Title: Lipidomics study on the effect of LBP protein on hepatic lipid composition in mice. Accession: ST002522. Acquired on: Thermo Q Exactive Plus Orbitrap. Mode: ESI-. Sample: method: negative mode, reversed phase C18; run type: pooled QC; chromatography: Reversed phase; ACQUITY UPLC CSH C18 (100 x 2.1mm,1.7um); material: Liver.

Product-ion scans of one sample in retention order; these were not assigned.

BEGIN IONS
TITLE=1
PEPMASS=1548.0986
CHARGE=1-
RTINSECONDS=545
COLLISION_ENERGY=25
255.2331 5
259.2432 6
281.2486 40
303.2328 100
304.2371 5
329.2496 4
478.2938 9
738.5066 3
739.5115 3
764.5237 72
END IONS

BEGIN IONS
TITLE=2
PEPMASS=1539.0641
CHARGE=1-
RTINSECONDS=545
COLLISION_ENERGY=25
85.9480 3
152.9954 5
279.2328 67
283.2637 26
301.2006 3
301.2368 4
419.2577 3
511.3048 3
773.5342 100
773.6983 3
END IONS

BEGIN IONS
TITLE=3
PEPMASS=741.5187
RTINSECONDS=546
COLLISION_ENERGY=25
255.2328 31
256.2365 45
257.2392 26
303.2327 63
304.2363 100
305.2391 72
306.2420 26
453.2844 8
454.2833 10
741.5181 74
END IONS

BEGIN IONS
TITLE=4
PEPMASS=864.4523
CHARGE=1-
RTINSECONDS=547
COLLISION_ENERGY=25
269.2484 47
281.2493 21
283.2422 34
303.2335 15
327.2327 89
328.2357 14
494.3282 14
544.2123 15
804.4012 31
804.5633 100
END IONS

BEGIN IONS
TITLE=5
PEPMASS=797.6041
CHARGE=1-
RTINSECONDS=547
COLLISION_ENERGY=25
81.9528 2
168.0425 2
241.2171 31
283.2628 2
287.2856 2
288.2925 100
303.2329 5
448.2829 1
466.2950 6
737.5840 64
END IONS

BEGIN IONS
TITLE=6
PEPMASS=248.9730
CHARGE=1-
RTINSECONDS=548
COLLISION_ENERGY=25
248.9731 100
249.0215 1
249.0355 1
249.1496 1
END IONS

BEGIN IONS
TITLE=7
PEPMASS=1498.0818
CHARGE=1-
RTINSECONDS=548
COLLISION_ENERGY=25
78.9578 1
140.0108 2
196.0375 2
255.2328 34
279.2329 100
301.2398 1
303.2337 2
434.2665 2
452.2786 6
714.5085 64
END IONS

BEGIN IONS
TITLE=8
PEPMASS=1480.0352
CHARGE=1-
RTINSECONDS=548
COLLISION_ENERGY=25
255.2328 36
259.2427 6
279.2329 100
281.2485 35
303.2328 87
329.2481 5
452.2785 7
478.2930 8
714.5085 61
764.5239 68
END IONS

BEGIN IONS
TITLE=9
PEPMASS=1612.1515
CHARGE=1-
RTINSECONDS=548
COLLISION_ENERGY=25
85.3948 3
168.0428 3
255.2328 26
279.2336 14
281.2486 5
305.2486 74
480.3077 6
768.5557 100
769.5548 3
828.5751 4
END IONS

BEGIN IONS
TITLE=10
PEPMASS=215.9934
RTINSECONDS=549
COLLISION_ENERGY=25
144.0079 2
215.9930 100
END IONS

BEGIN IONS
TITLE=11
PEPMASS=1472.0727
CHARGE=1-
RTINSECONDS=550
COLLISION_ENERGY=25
78.9580 1
140.0109 2
196.0378 1
255.2328 33
279.2328 100
301.2332 3
434.2673 1
452.2784 6
714.5083 69
END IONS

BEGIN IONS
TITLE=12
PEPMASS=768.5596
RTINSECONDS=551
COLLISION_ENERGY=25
168.0425 3
224.0687 3
255.2329 36
277.2170 3
279.2328 59
281.2485 20
304.2370 3
305.2485 100
480.3092 6
768.5540 44
END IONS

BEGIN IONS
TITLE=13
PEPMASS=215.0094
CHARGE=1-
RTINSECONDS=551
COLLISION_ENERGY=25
214.9595 1
215.0092 100
215.1282 1
END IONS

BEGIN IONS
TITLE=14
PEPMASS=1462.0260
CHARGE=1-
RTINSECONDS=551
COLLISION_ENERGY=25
255.2328 32
279.2328 100
283.2429 26
327.2326 73
418.2729 6
436.2834 22
452.2758 5
714.5081 61
715.5103 4
746.5131 86
END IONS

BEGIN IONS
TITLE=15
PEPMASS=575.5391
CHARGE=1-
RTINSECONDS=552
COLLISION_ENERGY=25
240.2335 3
241.2172 2
244.2666 4
266.2492 12
270.2823 4
301.2312 6
497.5077 3
499.5219 5
529.5329 100
529.6272 2
END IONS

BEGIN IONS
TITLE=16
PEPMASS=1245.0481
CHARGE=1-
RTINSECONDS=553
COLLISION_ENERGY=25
255.2328 35
279.2328 100
301.2233 15
452.2784 7
706.1735 3
714.5082 72
881.3775 2
960.3123 3
1164.9053 2
END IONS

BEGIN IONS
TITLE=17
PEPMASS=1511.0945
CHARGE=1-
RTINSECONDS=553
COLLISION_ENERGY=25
140.0109 2
255.2328 34
256.2364 7
279.2329 100
280.2361 28
303.2337 3
452.2773 7
453.2815 2
714.5090 46
715.5119 39
END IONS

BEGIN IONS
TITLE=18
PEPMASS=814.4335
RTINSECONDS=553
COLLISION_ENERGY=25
196.8938 12
255.2325 22
279.2335 27
283.2411 22
327.2329 54
436.2840 14
746.5156 47
754.3917 62
796.4219 12
814.4277 100
END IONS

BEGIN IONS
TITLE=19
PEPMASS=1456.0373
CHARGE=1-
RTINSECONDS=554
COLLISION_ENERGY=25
255.2328 15
256.2366 4
279.2328 100
280.2362 27
281.2484 19
282.2519 6
714.5085 19
715.5115 17
740.5241 21
741.5280 21
END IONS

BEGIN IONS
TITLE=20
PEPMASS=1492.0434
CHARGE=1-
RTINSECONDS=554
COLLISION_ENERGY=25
140.0108 6
255.2327 27
269.2484 52
279.2326 90
283.2428 24
301.2097 6
327.2328 75
466.2939 12
714.5102 57
776.5235 100
END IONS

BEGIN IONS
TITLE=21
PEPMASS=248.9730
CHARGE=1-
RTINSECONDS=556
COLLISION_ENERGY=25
248.9115 1
248.9729 100
249.0343 1
END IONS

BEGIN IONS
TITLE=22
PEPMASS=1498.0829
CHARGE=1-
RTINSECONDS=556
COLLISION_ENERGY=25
255.2324 8
279.2328 100
280.2364 29
281.2487 28
282.2510 7
301.2045 5
714.5079 10
715.5135 10
740.5253 31
741.5285 31
END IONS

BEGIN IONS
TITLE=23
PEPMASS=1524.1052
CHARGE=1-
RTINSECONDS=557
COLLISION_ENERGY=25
255.2314 3
279.2327 100
280.2356 30
281.2484 33
282.2518 9
301.2242 8
478.2952 5
714.5060 4
740.5237 40
741.5278 36
END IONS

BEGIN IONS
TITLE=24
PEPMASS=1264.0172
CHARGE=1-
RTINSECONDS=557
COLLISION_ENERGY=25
279.2329 100
281.2485 39
282.1232 4
301.2183 5
327.9911 3
478.2910 5
636.1648 4
740.5235 70
END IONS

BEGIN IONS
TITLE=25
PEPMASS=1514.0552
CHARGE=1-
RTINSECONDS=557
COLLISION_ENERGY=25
279.2328 100
280.2364 10
281.2485 35
283.2425 21
327.2327 62
462.2956 13
740.5242 47
741.5328 9
742.5233 5
772.5291 52
END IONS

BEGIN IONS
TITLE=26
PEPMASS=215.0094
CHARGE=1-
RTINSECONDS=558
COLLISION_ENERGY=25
214.9598 1
215.0093 100
215.0573 1
215.1275 1
END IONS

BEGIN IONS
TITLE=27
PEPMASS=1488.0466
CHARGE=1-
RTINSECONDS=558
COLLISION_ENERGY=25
279.2330 100
280.2364 28
281.2484 24
301.2256 40
327.2335 57
328.2362 24
740.5237 23
741.5306 30
746.5172 26
747.5182 23
END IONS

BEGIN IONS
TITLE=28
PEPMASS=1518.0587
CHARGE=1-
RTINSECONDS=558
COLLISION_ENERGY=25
269.2487 50
279.2332 100
280.2346 38
281.2484 31
301.2086 32
327.2338 82
740.5226 47
741.5261 32
776.5239 50
777.5284 58
END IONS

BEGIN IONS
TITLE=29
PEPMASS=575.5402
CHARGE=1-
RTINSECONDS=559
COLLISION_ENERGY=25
102.0047 16
126.0695 17
179.8369 16
301.2185 19
452.9882 16
529.5321 100
END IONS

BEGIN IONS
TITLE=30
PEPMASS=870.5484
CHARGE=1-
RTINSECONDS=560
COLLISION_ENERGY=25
112.9846 100
153.8143 4
255.2333 18
276.2915 4
279.2330 14
303.2316 26
347.2596 19
562.2504 6
738.5060 5
810.5645 12
END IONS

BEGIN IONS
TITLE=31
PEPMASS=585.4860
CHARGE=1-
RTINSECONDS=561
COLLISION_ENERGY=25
159.0844 43
209.9527 31
226.8530 100
301.2273 57
END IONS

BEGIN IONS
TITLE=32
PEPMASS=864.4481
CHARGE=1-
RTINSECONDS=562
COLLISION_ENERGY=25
283.2646 22
301.2206 30
303.2328 17
327.2333 28
329.2484 73
546.2287 21
804.4003 49
804.5813 83
846.4337 22
864.4427 100
END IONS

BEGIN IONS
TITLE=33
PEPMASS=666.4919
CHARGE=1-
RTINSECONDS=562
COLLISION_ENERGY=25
112.9845 100
221.0010 4
301.2312 14
486.2190 5
END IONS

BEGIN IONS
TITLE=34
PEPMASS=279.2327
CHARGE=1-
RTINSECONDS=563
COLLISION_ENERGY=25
250.9843 2
279.2329 100
END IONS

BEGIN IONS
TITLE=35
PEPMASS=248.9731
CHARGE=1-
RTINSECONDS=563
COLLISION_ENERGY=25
248.9119 1
248.9730 100
249.0348 1
249.1497 1
END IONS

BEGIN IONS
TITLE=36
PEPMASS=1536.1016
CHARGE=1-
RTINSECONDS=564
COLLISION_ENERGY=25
255.2329 41
283.2643 21
285.2590 20
301.2197 32
303.2337 16
329.2485 85
330.2515 25
452.2799 11
764.5225 100
765.5275 91
END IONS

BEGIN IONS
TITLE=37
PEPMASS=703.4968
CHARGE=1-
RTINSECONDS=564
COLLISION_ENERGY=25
145.1897 25
150.8885 28
217.8341 27
253.2171 44
277.2204 34
279.2321 52
282.2501 38
301.2269 100
359.0086 26
597.8539 32
END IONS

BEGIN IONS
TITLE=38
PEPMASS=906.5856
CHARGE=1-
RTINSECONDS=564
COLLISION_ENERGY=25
75.9580 4
104.0478 4
112.9846 100
161.8973 4
181.1619 4
301.2132 25
304.7735 4
329.2487 7
725.2890 4
906.5948 14
END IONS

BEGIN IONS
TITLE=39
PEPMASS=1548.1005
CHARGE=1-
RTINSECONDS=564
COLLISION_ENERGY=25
255.2328 65
279.2328 94
283.2667 10
285.2584 13
301.2183 23
303.2334 17
329.2486 76
452.2773 13
714.5099 54
764.5240 100
END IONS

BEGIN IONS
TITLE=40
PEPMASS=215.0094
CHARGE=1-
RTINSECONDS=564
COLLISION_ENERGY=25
214.9611 1
214.9703 1
215.0094 100
215.0483 1
215.0590 1
215.1275 1
END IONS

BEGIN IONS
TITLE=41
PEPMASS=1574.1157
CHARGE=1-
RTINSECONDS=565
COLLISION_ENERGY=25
255.2326 23
279.2329 100
281.2486 36
301.2283 5
303.2336 8
305.2482 37
329.2490 11
478.2923 4
740.5248 82
764.5242 12
END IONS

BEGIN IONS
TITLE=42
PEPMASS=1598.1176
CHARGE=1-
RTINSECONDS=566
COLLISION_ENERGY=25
84.9462 4
140.0105 5
255.2327 49
283.2660 9
285.2589 18
301.2157 14
303.2334 8
329.2484 92
452.2784 12
764.5236 100
END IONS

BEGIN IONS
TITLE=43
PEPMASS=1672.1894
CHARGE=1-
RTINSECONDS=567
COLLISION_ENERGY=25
283.2357 8
283.2646 25
303.2320 63
327.2339 51
327.2733 10
492.3488 9
508.3373 8
778.5762 90
818.5709 100
972.2652 7
END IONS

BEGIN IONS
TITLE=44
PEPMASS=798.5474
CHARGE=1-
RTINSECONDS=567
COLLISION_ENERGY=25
115.9586 7
156.1823 9
211.9252 7
283.2416 42
301.2067 14
301.2399 11
327.2320 100
470.3051 17
488.3138 38
798.5493 61
END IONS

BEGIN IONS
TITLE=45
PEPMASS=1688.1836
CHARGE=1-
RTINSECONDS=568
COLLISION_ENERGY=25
255.2324 34
283.2392 10
283.2709 26
327.2328 56
331.2643 84
480.3110 7
508.3417 9
794.5714 99
818.5714 100
878.5943 5
END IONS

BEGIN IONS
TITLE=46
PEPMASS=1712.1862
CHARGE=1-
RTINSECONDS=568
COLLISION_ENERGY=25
168.0423 5
283.2380 11
283.2700 45
284.2741 10
327.2328 90
328.2362 26
508.3407 15
509.3441 5
818.5710 100
819.5742 91
END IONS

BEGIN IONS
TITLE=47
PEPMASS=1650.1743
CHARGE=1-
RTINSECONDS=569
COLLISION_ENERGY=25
269.2492 31
279.2332 100
280.2367 27
283.2700 32
301.2372 38
327.2334 62
756.5536 73
757.5574 61
818.5687 84
819.5729 85
END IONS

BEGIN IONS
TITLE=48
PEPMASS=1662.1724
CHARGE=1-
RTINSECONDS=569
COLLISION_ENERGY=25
255.2326 34
277.2165 29
283.2699 46
301.2342 25
305.2483 100
327.2335 78
768.5550 100
769.5562 89
818.5742 91
819.5765 91
END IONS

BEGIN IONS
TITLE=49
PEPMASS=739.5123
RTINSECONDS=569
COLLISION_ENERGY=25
140.0106 6
255.2329 51
256.2361 28
259.2427 5
260.2455 5
303.2328 100
304.2361 92
452.2802 9
453.2830 9
739.5117 57
END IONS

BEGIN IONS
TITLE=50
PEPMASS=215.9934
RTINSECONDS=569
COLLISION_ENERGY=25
144.0079 2
215.9931 100
END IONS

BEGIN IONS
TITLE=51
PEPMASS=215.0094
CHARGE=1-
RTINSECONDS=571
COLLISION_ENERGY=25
214.9607 1
215.0093 100
215.0483 1
215.0576 1
215.1280 1
END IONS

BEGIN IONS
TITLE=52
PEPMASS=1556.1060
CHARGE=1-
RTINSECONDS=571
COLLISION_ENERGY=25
75.8062 1
78.9578 1
80.2785 3
140.0110 1
196.0374 1
259.2433 6
303.2328 100
418.2733 5
436.2833 15
722.5135 69
END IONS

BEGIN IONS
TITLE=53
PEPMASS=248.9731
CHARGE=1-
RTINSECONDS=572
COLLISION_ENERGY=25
248.9111 1
248.9729 100
249.0339 1
END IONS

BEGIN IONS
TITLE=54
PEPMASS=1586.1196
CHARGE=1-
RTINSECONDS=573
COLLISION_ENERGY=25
78.9577 2
83.6128 3
140.0105 3
196.0370 3
259.2421 5
269.2486 38
301.2293 2
303.2328 100
466.2934 9
752.5237 74
END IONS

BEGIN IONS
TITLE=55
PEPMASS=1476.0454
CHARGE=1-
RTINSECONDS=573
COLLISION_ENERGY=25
259.2432 6
269.2487 21
303.2328 100
304.2365 2
418.2739 2
436.2833 6
466.2932 4
722.5124 33
752.3800 3
752.5238 37
END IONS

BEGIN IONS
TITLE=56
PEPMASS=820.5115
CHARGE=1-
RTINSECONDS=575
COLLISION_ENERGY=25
269.2481 35
281.2485 13
283.2641 26
284.2719 25
303.2326 100
327.2336 34
328.2361 43
329.2397 21
331.2637 26
752.5233 66
END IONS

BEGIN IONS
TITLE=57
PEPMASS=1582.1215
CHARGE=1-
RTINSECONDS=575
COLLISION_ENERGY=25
112.9847 6
259.2433 6
301.2148 7
303.2328 96
329.2486 54
436.2841 8
444.2869 5
462.3012 14
748.5294 100
748.6858 4
END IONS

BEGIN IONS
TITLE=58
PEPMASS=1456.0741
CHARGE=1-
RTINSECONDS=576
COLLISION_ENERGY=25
140.0111 1
205.1948 1
259.2424 6
284.0177 1
301.2354 4
303.2329 100
418.2724 5
436.2838 15
722.5133 70
723.5088 1
END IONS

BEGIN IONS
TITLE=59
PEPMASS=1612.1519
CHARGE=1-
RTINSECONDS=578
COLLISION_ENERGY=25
255.2329 99
283.2379 6
283.2699 24
327.2329 50
480.3127 4
508.3427 9
716.5754 6
718.5396 83
778.5556 5
818.5711 100
END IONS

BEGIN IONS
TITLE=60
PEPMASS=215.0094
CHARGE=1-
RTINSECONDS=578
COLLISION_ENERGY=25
214.9608 1
215.0094 100
215.0482 1
215.0585 1
215.1270 1
END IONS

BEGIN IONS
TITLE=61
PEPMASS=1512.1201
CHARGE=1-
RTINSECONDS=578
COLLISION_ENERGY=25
79.8371 4
168.0421 2
255.2327 100
303.2328 3
480.3099 6
715.5760 2
716.5797 4
717.5817 4
718.5393 99
778.5573 7
END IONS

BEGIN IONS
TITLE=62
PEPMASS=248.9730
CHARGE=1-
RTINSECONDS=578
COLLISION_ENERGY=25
248.9115 1
248.9730 100
249.0351 1
249.1498 1
END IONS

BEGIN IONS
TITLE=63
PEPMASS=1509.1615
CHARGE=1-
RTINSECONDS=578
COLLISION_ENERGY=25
79.5076 3
168.0423 4
255.2326 7
303.2329 5
329.2487 3
715.5764 100
718.5391 7
748.5298 3
749.5305 3
775.5817 3
END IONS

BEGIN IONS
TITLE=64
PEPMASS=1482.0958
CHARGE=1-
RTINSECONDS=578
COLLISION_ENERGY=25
303.2328 100
304.2363 30
329.2486 15
436.2855 7
462.2996 9
722.5135 16
723.5178 16
748.5287 41
749.5315 44
752.5255 7
END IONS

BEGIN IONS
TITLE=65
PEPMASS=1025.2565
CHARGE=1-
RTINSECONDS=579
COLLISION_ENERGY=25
91.0209 29
149.0088 27
165.0402 100
186.1871 12
223.0278 56
239.0589 13
271.2975 11
301.1987 13
301.2339 35
400.2981 12
END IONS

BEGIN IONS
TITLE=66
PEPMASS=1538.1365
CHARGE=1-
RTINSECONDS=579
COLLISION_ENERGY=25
82.7275 3
255.2328 100
281.2485 60
480.3099 8
716.5822 4
717.5818 4
718.5396 69
744.5557 74
778.5586 5
804.5776 5
END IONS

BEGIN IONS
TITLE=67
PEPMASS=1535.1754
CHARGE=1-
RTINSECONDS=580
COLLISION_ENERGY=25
78.9578 2
79.5078 3
168.0426 4
255.2330 3
281.2483 6
329.2491 4
715.5768 100
744.5555 9
774.5444 2
775.5819 3
END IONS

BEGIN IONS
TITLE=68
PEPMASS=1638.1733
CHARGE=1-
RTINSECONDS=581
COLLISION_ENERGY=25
168.0430 5
255.2327 32
281.2484 84
283.2696 27
327.2328 57
480.3122 5
508.3404 9
744.5559 93
818.5720 100
878.5918 4
END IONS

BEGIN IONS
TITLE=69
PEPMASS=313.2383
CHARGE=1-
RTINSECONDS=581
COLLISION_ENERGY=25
75.0076 100
91.0208 9
139.8826 5
140.8982 5
237.0862 5
255.2323 33
269.2113 15
285.2063 5
301.2123 6
313.2385 67
END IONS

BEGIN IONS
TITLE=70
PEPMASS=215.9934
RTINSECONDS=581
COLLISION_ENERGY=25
144.0081 2
215.9930 100
END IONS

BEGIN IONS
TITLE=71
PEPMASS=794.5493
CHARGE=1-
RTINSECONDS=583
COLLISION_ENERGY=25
168.0426 5
255.2328 40
259.2430 5
281.2486 100
283.2641 45
303.2328 99
331.2648 5
480.3095 7
508.3398 10
744.5558 63
END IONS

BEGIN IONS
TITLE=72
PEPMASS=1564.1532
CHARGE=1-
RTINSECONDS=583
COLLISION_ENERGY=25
82.7275 4
168.0423 2
186.1323 1
224.0692 1
255.2327 30
281.2484 87
462.2982 1
480.3093 6
744.5551 100
804.5766 6
END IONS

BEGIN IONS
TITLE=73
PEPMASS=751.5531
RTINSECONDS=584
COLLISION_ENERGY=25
259.2425 7
283.2642 32
303.2328 100
304.2363 25
329.2484 61
330.2519 65
438.2994 11
439.3020 8
465.3036 9
751.5449 77
END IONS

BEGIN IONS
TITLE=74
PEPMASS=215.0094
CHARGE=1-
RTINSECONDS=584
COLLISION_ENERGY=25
214.9603 1
214.9703 1
215.0094 100
215.0726 1
215.1281 1
END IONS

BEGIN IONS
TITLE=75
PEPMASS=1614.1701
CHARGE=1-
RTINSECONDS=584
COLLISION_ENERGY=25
255.2328 35
281.2485 100
282.2518 24
283.2640 36
303.2328 98
304.2362 29
744.5557 73
745.5593 62
794.5711 70
795.5748 72
END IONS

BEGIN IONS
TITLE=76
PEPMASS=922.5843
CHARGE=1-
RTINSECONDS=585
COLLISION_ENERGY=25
112.9846 100
283.2352 2
283.2697 6
301.2122 3
303.2325 2
327.2328 13
790.5394 11
794.5704 3
832.5504 2
922.5844 12
END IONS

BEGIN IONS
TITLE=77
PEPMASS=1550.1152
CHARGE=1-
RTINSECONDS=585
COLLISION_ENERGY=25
87.8369 3
140.0110 4
229.1960 4
277.2179 5
283.2372 10
283.2697 46
327.2330 79
480.3102 15
740.5212 4
790.5400 100
END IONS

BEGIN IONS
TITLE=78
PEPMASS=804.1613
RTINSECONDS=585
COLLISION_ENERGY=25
168.0416 2
224.0690 1
255.2326 34
281.2484 100
301.2346 1
462.2973 1
480.3095 6
744.5555 63
END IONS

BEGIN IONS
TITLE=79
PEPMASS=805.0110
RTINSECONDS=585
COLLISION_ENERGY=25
168.0431 3
224.0674 2
255.2329 35
256.2363 3
281.2486 100
282.2520 12
462.3004 1
480.3096 6
744.5558 54
745.5594 12
END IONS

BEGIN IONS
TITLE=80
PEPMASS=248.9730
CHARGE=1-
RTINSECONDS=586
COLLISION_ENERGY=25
248.9138 1
248.9730 100
249.0354 1
249.1498 1
END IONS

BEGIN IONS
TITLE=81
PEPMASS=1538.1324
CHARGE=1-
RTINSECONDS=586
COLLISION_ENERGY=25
255.2329 44
269.2483 30
279.2327 100
280.2360 27
281.2485 31
718.5396 23
728.5229 44
729.5273 38
744.5576 22
745.5591 22
END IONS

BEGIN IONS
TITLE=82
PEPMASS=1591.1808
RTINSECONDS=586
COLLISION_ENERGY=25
255.2330 24
256.2371 9
279.2331 8
281.2485 100
282.2515 24
744.5565 34
745.5588 29
770.5698 38
771.5735 34
796.5790 7
END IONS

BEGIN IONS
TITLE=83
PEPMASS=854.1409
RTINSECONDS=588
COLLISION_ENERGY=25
168.0420 3
224.0696 2
259.2430 6
283.2641 37
303.2328 100
490.3278 1
508.3410 10
794.5710 61
END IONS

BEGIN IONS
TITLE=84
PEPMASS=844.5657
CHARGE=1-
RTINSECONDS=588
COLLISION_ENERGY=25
109.0352 2
144.9029 2
224.0701 2
259.2426 5
283.2640 35
301.2291 11
303.2328 100
490.3327 3
508.3374 9
794.5720 65
END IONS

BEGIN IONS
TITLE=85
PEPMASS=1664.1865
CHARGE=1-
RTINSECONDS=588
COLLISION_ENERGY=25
259.2431 5
283.2642 37
284.2678 9
303.2329 100
304.2362 28
508.3411 9
509.3448 4
794.5712 76
795.5746 73
855.5941 3
END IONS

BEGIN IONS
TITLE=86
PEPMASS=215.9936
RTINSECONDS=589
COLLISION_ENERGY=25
144.0084 2
215.9932 100
END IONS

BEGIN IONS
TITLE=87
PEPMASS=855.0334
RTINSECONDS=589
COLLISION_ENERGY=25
168.0427 3
224.0694 2
259.2429 6
283.2641 41
284.2675 4
303.2328 100
304.2361 13
508.3405 9
794.5713 42
795.5749 23
END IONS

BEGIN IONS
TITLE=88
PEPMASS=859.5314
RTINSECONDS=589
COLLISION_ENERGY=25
283.2687 44
284.2728 30
303.2329 7
304.2361 15
305.2395 18
327.2330 56
328.2364 44
481.3131 9
791.5434 100
799.5848 23
END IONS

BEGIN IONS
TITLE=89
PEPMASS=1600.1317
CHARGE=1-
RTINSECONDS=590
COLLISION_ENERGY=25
78.9579 3
87.8370 4
140.0108 5
196.0373 3
229.1959 4
283.2373 11
283.2695 49
327.2326 85
480.3095 15
790.5389 100
END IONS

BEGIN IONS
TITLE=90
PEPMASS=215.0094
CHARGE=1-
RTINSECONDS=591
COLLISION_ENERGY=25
214.9705 1
215.0094 100
215.0589 1
215.1272 1
END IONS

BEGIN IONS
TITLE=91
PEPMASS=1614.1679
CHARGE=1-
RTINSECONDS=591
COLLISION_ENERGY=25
255.2331 36
281.2485 100
282.2518 25
283.2642 34
303.2327 100
304.2354 28
744.5553 76
745.5590 62
794.5708 76
795.5741 75
END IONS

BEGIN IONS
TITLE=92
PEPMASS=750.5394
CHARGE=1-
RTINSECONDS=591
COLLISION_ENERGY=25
255.2325 24
256.2357 13
259.2424 5
283.2648 31
284.2678 26
303.2327 67
329.2486 38
438.2987 5
464.3185 10
750.5393 100
END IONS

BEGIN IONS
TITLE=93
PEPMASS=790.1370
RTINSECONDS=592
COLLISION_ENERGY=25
140.0108 6
196.0372 5
229.1960 7
283.2369 16
283.2697 60
301.2172 2
327.2327 100
462.2958 3
480.3096 21
506.2675 2
END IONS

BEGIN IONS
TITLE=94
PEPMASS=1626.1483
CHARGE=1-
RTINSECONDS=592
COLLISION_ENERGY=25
196.0379 5
229.1957 5
283.2381 16
283.2703 48
309.2800 12
327.2328 98
480.3088 18
790.5402 100
791.5402 8
816.5533 17
END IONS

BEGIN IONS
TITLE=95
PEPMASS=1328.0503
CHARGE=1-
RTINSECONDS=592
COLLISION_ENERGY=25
140.0107 4
196.0369 3
229.1956 4
283.2372 11
283.2697 42
301.2095 2
327.2328 82
462.2979 2
480.3094 15
790.5392 100
END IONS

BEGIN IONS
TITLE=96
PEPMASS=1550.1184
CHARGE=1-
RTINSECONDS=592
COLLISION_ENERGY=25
140.0110 7
283.2368 14
283.2696 57
284.2675 15
327.2328 100
328.2361 34
480.3096 19
481.3139 7
790.5401 77
791.5430 83
END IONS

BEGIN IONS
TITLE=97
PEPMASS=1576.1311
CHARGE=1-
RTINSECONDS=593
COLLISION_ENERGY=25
87.8368 3
140.0112 5
229.1957 4
283.2367 10
283.2694 44
327.2329 79
331.2630 4
480.3091 14
766.5392 5
790.5397 100
END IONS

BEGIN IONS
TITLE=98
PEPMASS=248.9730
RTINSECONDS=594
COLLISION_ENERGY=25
248.9112 1
248.9730 100
249.0333 1
END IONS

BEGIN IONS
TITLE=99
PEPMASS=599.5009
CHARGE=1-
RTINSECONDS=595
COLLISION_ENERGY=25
144.9062 27
160.8149 28
197.2377 32
301.2139 100
520.3456 30
END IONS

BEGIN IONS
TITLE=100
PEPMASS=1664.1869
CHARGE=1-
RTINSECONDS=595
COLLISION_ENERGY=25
259.2441 5
283.2642 39
284.2672 10
301.2263 4
303.2327 100
304.2362 30
508.3420 10
509.3467 3
794.5710 82
795.5741 73
END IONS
